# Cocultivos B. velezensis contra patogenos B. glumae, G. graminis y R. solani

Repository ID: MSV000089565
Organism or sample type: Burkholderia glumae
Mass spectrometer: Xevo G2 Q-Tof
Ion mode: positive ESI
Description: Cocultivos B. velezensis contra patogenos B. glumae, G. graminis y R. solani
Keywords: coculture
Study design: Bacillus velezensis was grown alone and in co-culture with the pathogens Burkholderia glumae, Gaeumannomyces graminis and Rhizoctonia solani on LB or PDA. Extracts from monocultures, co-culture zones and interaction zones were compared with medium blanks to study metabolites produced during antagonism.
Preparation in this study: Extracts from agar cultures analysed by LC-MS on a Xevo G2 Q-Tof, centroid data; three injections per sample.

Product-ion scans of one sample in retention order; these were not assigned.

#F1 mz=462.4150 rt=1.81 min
462.4138 = 999 | 111.0951 = 746 | 88.0781 = 199 | 352.3236 = 136
137.1119 = 50 | 70.0678 = 49 | 140.1043 = 49 | 124.1163 = 40
198.1629 = 40 | 327.2788 = 35 | 112.1032 = 33 | 365.2286 = 26
122.0904 = 24 | 309.3033 = 23 | 121.0884 = 22 | 353.3286 = 22
93.0713 = 20 | 81.0750 = 20 | 137.0770 = 20 | 174.0143 = 19
81.0477 = 18 | 135.0956 = 18

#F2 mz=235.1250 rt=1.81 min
110.0740 = 999 | 93.0477 = 397 | 81.0463 = 287 | 82.0559 = 195
83.0612 = 140 | 105.0795 = 118 | 121.0411 = 104 | 149.0737 = 100
85.0676 = 92 | 94.0696 = 91 | 125.0730 = 69 | 136.0699 = 66
121.0823 = 62 | 132.9087 = 61 | 166.0725 = 59 | 138.9695 = 54
137.0795 = 53 | 137.0701 = 51 | 163.0855 = 51 | 146.0766 = 45
215.8443 = 42 | 135.0950 = 41

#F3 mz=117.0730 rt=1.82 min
91.0574 = 999 | 115.0568 = 449 | 89.0407 = 204 | 117.0695 = 131
102.0481 = 71 | 92.0566 = 55 | 65.0435 = 54 | 74.0188 = 32
79.0569 = 27

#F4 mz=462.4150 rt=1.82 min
462.4128 = 999 | 111.0945 = 475 | 353.3259 = 72 | 352.3430 = 63
137.1136 = 32 | 180.1645 = 29 | 70.0668 = 29 | 209.1831 = 29
167.1243 = 28 | 314.1105 = 19 | 120.0784 = 19 | 134.0667 = 19
183.0740 = 19 | 145.0568 = 17 | 456.7541 = 17 | 121.1066 = 16
107.0917 = 16 | 247.2394 = 16 | 349.0732 = 16 | 89.0617 = 15
123.1229 = 15 | 138.1128 = 15

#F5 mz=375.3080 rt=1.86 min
95.0639 = 999 | 113.0744 = 531 | 96.0664 = 160 | 186.0749 = 134
159.0634 = 73 | 91.0565 = 71 | 79.0444 = 57 | 152.1333 = 49
228.9794 = 45 | 155.9828 = 44 | 173.0305 = 44 | 123.1008 = 41
141.0714 = 37 | 166.0255 = 37 | 183.1592 = 37 | 98.0626 = 36
246.1997 = 34 | 321.0802 = 34 | 120.0827 = 33 | 140.0564 = 33
168.0892 = 33 | 217.1090 = 33

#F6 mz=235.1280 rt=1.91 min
110.0751 = 999 | 93.0475 = 300 | 81.0464 = 227 | 162.1016 = 213
83.0626 = 173 | 135.0976 = 165 | 169.1048 = 149 | 121.0804 = 141
157.0636 = 96 | 77.0365 = 76 | 163.0887 = 71 | 118.0676 = 57
194.1072 = 55 | 82.0548 = 51 | 111.0809 = 50 | 181.1036 = 47
130.0700 = 43 | 142.0888 = 41 | 176.0903 = 40 | 214.7930 = 40
110.1108 = 39 | 217.1147 = 38

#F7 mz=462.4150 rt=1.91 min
139.1271 = 999 | 462.4175 = 587 | 111.0963 = 298 | 138.0667 = 164
326.3136 = 148 | 97.1045 = 115 | 140.1220 = 86 | 411.3488 = 85
255.0186 = 73 | 86.0642 = 67 | 210.1479 = 53 | 201.1433 = 48
148.0337 = 45 | 191.1546 = 44 | 207.1609 = 44 | 69.0715 = 42
110.0882 = 42 | 446.4207 = 42 | 197.1424 = 41 | 445.4142 = 41
77.0436 = 39 | 95.0915 = 38

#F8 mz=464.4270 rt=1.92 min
464.4302 = 999 | 139.1264 = 571 | 326.3081 = 131 | 140.1307 = 58
426.1804 = 56 | 139.0892 = 53 | 327.3195 = 40 | 251.8922 = 24
308.2913 = 22 | 111.0995 = 17 | 165.1422 = 17 | 110.0915 = 17
331.1332 = 16 | 137.1180 = 15 | 255.0223 = 15 | 367.1806 = 14
229.1277 = 14 | 148.1149 = 13 | 301.0221 = 13 | 149.1157 = 12
240.1299 = 12 | 139.0736 = 11

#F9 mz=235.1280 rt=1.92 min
110.0750 = 999 | 93.0480 = 230 | 81.0499 = 176 | 83.0666 = 117
135.0955 = 110 | 91.0602 = 98 | 70.0692 = 85 | 162.0835 = 74
83.0578 = 70 | 133.1041 = 56 | 96.0871 = 52 | 162.1058 = 49
82.0562 = 48 | 105.0699 = 47 | 94.0682 = 46 | 72.0841 = 41
204.1434 = 38 | 127.0569 = 36 | 166.0709 = 36 | 149.0831 = 33
78.0331 = 28 | 117.0484 = 28

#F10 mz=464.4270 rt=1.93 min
464.4319 = 999 | 139.1282 = 739 | 326.3080 = 123 | 140.1302 = 75
88.0778 = 69 | 111.0941 = 44 | 95.0884 = 34 | 110.0860 = 31
167.1173 = 25 | 327.3184 = 23 | 446.4204 = 23 | 70.0678 = 21
109.1035 = 17 | 434.2806 = 17 | 448.3282 = 16

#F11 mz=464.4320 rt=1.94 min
464.4289 = 999 | 139.1279 = 698 | 326.3121 = 111 | 140.1326 = 63
110.0902 = 23 | 239.2431 = 23 | 195.1617 = 17 | 438.8499 = 16
197.1129 = 15 | 163.0895 = 15 | 109.0813 = 14

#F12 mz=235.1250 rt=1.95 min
110.0755 = 999 | 93.0473 = 235 | 70.0639 = 184 | 81.0468 = 170
130.0676 = 145 | 83.0655 = 135 | 121.0807 = 99 | 82.0524 = 86
94.0273 = 66 | 137.0727 = 60 | 105.0768 = 59 | 125.0760 = 58
126.0438 = 48 | 131.0521 = 46 | 172.0774 = 42 | 162.1071 = 40
176.0982 = 40 | 191.0974 = 40 | 207.1287 = 36 | 91.0601 = 35
135.0896 = 35 | 167.9282 = 35
